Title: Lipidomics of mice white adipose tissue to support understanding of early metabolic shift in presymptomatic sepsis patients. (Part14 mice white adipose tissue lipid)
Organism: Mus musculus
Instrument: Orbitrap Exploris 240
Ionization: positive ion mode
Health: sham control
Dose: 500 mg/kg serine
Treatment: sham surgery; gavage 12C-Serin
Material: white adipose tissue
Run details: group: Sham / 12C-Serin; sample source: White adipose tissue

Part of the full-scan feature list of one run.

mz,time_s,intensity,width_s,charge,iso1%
878.161,595,3.5e5,11,-,-
836.617,595,3.3e5,13,-,-
921.205,595,3.1e5,5,-,-
941.233,595,1.9e5,9,-,-
521.328,597,1.6e5,5,-,-
853.250,597,1.6e5,21,-,-
837.620,598,2.2e5,10,-,-
1073.235,598,2.0e5,11,-,-
815.214,599,3.5e5,8,1,66
1100.266,599,2.9e5,11,1,98
610.541,600,4.8e5,7,1,47
1074.233,600,2.0e5,9,1,64
1072.233,600,2.0e5,11,-,-
1103.265,600,1.7e5,12,1,75
603.438,601,9.0e5,9,1,35
547.472,601,1.7e5,9,1,43
587.465,601,1.4e6,9,1,39
624.557,601,2.5e5,10,1,47
762.236,606,2.5e5,11,1,53
760.238,608,5.3e5,10,1,58
1002.246,608,3.5e5,11,1,90
1058.311,608,2.6e5,11,1,95
967.212,611,1.7e5,11,-,-
1031.279,611,2.2e5,12,1,83
989.242,613,5.3e5,9,1,29
968.212,613,1.7e5,11,-,-
586.521,613,1.6e5,10,1,40
1040.300,613,8.8e5,11,1,96
1026.283,613,7.6e5,9,1,101
1005.167,613,5.6e5,9,1,85
424.363,613,1.8e5,32,-,-
452.395,614,1.9e5,17,-,-
945.575,614,1.7e5,9,1,61
1025.262,614,1.6e5,9,-,-
564.535,614,2.7e5,9,1,35
824.556,614,2.7e5,8,1,63
938.539,614,1.8e5,11,-,-
989.184,614,1.5e5,8,-,-
808.583,615,1.8e6,10,1,51
990.188,615,2.5e5,9,1,94
412.778,615,2.3e5,10,-,-
969.208,615,1.8e5,10,1,69
724.535,615,1.8e5,10,-,-
870.553,616,3.9e5,11,1,54
463.130,616,2.0e5,18,-,-
371.240,618,1.9e5,12,-,-
744.450,618,1.6e5,17,-,-
718.538,618,9.8e5,10,1,49
679.470,618,6.7e5,9,-,-
700.588,618,3.0e5,9,1,54
1072.233,619,6.7e5,7,1,89
686.572,619,6.6e5,7,1,43
634.540,619,2.5e5,7,1,64
622.541,619,2.1e5,10,1,42
649.552,619,1.5e5,7,-,-
663.496,620,9.7e5,9,1,50
591.498,620,8.6e5,9,-,-
1087.249,620,2.2e5,10,-,-
658.540,620,2.0e6,10,1,42
1100.266,620,1.4e6,9,1,95
1203.971,620,1.2e6,7,1,86
573.487,620,9.9e5,9,1,45
664.587,620,8.2e5,8,1,44
311.258,620,4.9e5,8,1,19
337.274,620,4.5e5,10,1,28
675.451,620,3.3e5,9,-,-
729.230,620,3.3e5,8,1,69
344.228,620,1.7e5,138,-,-
680.563,620,1.6e5,5,-,-
728.230,621,4.2e5,8,-,-
652.532,621,1.5e5,7,-,-
592.502,622,4.2e5,8,-,-
1105.262,622,2.8e5,9,1,48
1086.249,622,2.4e5,11,-,-
1088.247,622,1.8e5,11,1,95
668.619,624,1.7e5,20,-,-
802.285,626,5.7e5,8,1,76
954.283,626,2.0e5,5,-,-
596.223,626,1.6e5,65,-,-
1104.171,627,5.1e5,9,1,107
670.242,628,2.4e5,4,-,-
1161.234,628,4.7e5,8,1,91
982.312,628,3.7e5,5,1,99
985.309,628,2.1e5,5,-,-
554.176,628,2.1e5,4,-,-
361.366,628,2.0e5,10,-,-
879.265,629,7.8e5,11,-,-
891.283,629,6.8e5,10,-,-
860.236,629,4.8e5,7,-,-
760.237,629,4.5e5,12,1,67
848.235,629,3.0e5,3,1,67
876.267,630,2.0e6,10,1,75
822.193,630,3.4e5,4,-,-
570.457,630,3.0e5,5,-,-
839.174,630,7.8e5,6,1,77
356.071,630,5.1e5,11,-,-
744.260,630,4.3e5,10,1,75
963.251,631,1.5e6,9,1,64
890.283,631,1.1e6,7,-,-
892.283,631,7.5e5,9,1,54
